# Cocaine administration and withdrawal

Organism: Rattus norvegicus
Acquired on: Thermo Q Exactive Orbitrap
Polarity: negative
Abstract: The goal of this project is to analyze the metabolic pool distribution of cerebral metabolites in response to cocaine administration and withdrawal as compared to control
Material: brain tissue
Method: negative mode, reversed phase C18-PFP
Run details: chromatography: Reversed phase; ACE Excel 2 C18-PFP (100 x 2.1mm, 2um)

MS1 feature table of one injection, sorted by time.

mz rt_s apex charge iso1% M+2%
504.2 175 6.6e3 - - -
864.3 175 6.5e3 - - -
933.1 175 6.0e3 - - -
386.4 175 5.8e3 - - -
240.1 175 5.8e3 - - -
353.3 175 5.7e3 - - -
349.2 175 5.7e3 - - -
181.1 175 3.2e4 - - -
840.1 175 2.2e4 - - -
658.2 175 1.5e4 - - -
851.1 175 1.4e4 - - -
258.1 175 1.4e4 - - -
662.1 175 1.3e4 1 39 -
639.6 175 1.3e4 - - -
479.3 175 1.2e4 - - -
660.2 175 1.2e4 1 62 -
614.4 175 1.0e4 1 44 -
439.2 175 9.4e3 - - -
517.1 175 9.2e3 - - -
853.9 175 9.0e3 1 71 -
636.1 175 8.8e3 - - -
869.8 175 7.8e3 - - -
586.3 175 6.9e3 - - -
578.0 175 6.8e3 - - -
316.1 175 6.8e3 - - -
730.5 175 6.6e3 - - -
962.1 175 6.6e3 - - -
863.1 175 6.6e3 - - -
235.1 175 6.4e3 - - -
850.0 175 6.4e3 - - -
645.2 175 6.3e3 - - -
518.3 175 6.1e3 - - -
597.0 175 5.8e3 - - -
299.2 175 5.8e3 - - -
958.9 175 1.8e4 - - -
558.5 175 1.4e4 - - -
383.3 175 1.3e4 - - -
750.9 175 1.1e4 - - -
957.9 175 1.1e4 - - -
591.5 175 1.1e4 - - -
654.0 175 9.5e3 - - -
924.0 175 8.9e3 1 64 -
533.1 175 8.4e3 1 39 -
438.2 175 8.3e3 - - -
726.3 175 8.0e3 - - -
836.9 175 7.6e3 - - -
982.0 175 7.5e3 - - -
465.9 175 7.4e3 - - -
781.8 175 7.3e3 - - -
867.9 175 6.9e3 1 54 -
298.2 175 6.8e3 - - -
484.3 175 6.7e3 - - -
632.9 175 6.5e3 - - -
521.1 175 6.5e3 - - -
779.5 175 6.5e3 - - -
702.5 175 6.3e3 - - -
875.4 175 5.9e3 - - -
944.9 175 5.8e3 - - -
435.2 175 5.8e3 - - -
998.0 175 5.6e3 - - -
445.9 176 3.4e4 1 24 -
581.1 176 2.5e4 1 30 -
583.1 176 2.4e4 1 27 30
445.0 176 2.3e4 - - -
270.1 176 1.8e4 - - -
897.2 176 1.1e4 - - -
849.3 176 1.1e4 - - -
748.3 176 9.9e3 - - -
922.2 176 9.4e3 - - -
560.4 176 9.2e3 1 48 -
835.2 176 8.0e3 - - -
665.1 176 7.2e3 - - -
769.4 176 7.1e3 - - -
442.2 176 6.4e3 - - -
727.2 176 6.1e3 - - -
666.4 176 5.9e3 - - -
390.3 176 5.6e3 - - -
898.0 176 3.9e4 1 63 -
733.9 176 1.4e4 - - -
908.9 176 1.2e4 1 68 -
343.2 176 9.0e3 - - -
477.4 176 8.0e3 - - -
592.1 176 5.9e3 - - -
457.3 176 5.8e3 - - -
991.0 177 2.1e4 1 61 20
732.0 177 1.9e4 1 62 -
628.2 177 1.7e4 1 26 25
293.2 177 9.5e3 - - -
988.8 177 8.1e3 - - -
756.0 177 6.5e3 - - -
743.1 177 3.4e4 1 47 -
745.1 177 3.0e4 1 46 -
888.3 177 1.4e4 - - -
605.2 177 1.3e4 - - -
747.2 178 1.4e4 - - -
660.7 178 1.3e4 - - -
888.7 178 1.2e4 - - -
458.0 178 8.3e3 - - -
788.0 178 7.8e3 1 59 -
991.3 178 2.5e4 1 51 17
382.0 178 1.9e4 - - -
765.0 178 1.1e4 1 57 -
384.1 178 9.3e3 - - -
601.9 179 9.5e3 1 50 -
766.9 179 8.5e3 1 68 -
603.9 179 6.7e3 - - -
312.1 179 6.6e3 - - -
758.1 180 1.5e4 - - -
504.2 180 9.0e3 - - -
642.5 180 8.7e3 1 57 -
574.1 180 8.7e3 1 36 -
750.4 180 3.7e4 - - -
738.0 180 2.1e4 1 40 -
704.9 180 1.5e4 - - -
705.5 180 1.1e4 1 29 -
788.9 180 5.9e3 1 53 -
411.2 180 5.8e3 - - -
775.2 181 2.1e4 1 30 30
287.1 181 2.0e4 1 19 -
770.4 181 1.5e4 1 35 -
241.1 181 1.5e4 - - -
903.9 181 1.3e4 1 28 -
271.2 181 1.2e4 - - -
848.9 181 8.7e3 - - -
242.1 181 7.5e3 - - -
377.2 181 2.7e4 1 27 -
350.1 181 1.9e4 1 24 16
397.1 181 1.8e4 1 41 -
795.1 181 1.2e4 1 63 -
726.1 181 1.1e4 - - -
759.3 181 1.0e4 1 65 -
903.2 181 6.2e3 - - -
471.2 182 3.1e4 1 51 18
847.0 182 1.3e4 1 53 -
465.1 182 1.0e4 1 33 -
248.1 182 7.3e3 - - -
399.3 182 6.3e3 - - -
253.1 182 1.4e4 - - -
338.3 182 8.0e3 - - -
820.3 182 6.1e3 1 58 -
578.2 183 6.3e3 - - -
507.3 184 7.4e3 - - -
314.2 184 6.6e3 - - -
880.2 184 3.0e4 1 31 14
373.1 184 2.3e4 1 23 -
395.0 184 6.2e3 1 41 -
242.2 184 6.2e3 - - -
283.1 185 3.5e4 1 16 18
471.2 185 1.8e4 - - -
981.8 185 1.4e4 1 28 -
816.1 185 8.7e3 - - -
891.2 185 7.1e3 - - -
970.8 185 3.3e4 - - -
442.2 185 1.0e4 - - -
224.1 185 9.6e3 - - -
603.4 185 6.8e3 - - -
980.9 185 6.4e3 - - -
207.0 185 5.7e3 - - -
533.1 186 7.7e3 - - -
558.9 186 6.7e3 1 39 -
531.1 186 5.9e3 - - -
889.0 187 1.8e4 1 66 -
472.3 187 9.7e3 - - -
803.6 187 8.5e3 1 67 -
802.7 187 6.9e3 - - -
312.2 188 8.9e3 - - -
300.0 188 7.4e3 - - -
935.7 188 6.0e3 - - -
527.0 188 1.0e4 - - -
789.5 188 6.6e3 1 79 -
627.8 188 6.4e3 - - -
606.3 188 6.2e3 - - -
998.8 188 3.2e4 1 45 -
996.8 188 2.8e4 1 90 -
773.8 188 2.4e4 1 33 -
756.0 188 2.2e4 1 38 -
775.8 188 1.9e4 1 39 -
229.2 188 1.7e4 1 14 -
750.0 188 1.6e4 1 57 -
225.2 188 1.5e4 - - -
771.6 188 1.1e4 - - -
629.8 188 1.0e4 - - -
525.0 188 9.7e3 - - -
789.9 188 9.2e3 - - -
443.2 188 7.0e3 - - -
619.4 189 2.8e4 1 45 16
484.2 189 2.7e4 - - -
994.7 189 1.7e4 1 55 -
630.8 189 9.9e3 1 47 -
794.0 189 9.0e3 - - -
795.0 189 8.8e3 1 51 -
791.6 189 8.1e3 - - -
772.1 189 7.9e3 - - -
360.1 189 7.5e3 - - -
758.0 189 7.0e3 - - -
369.2 189 5.7e3 - - -
326.0 189 8.8e3 - - -
776.7 189 8.5e3 - - -
859.1 189 8.1e3 - - -
792.2 189 7.9e3 - - -
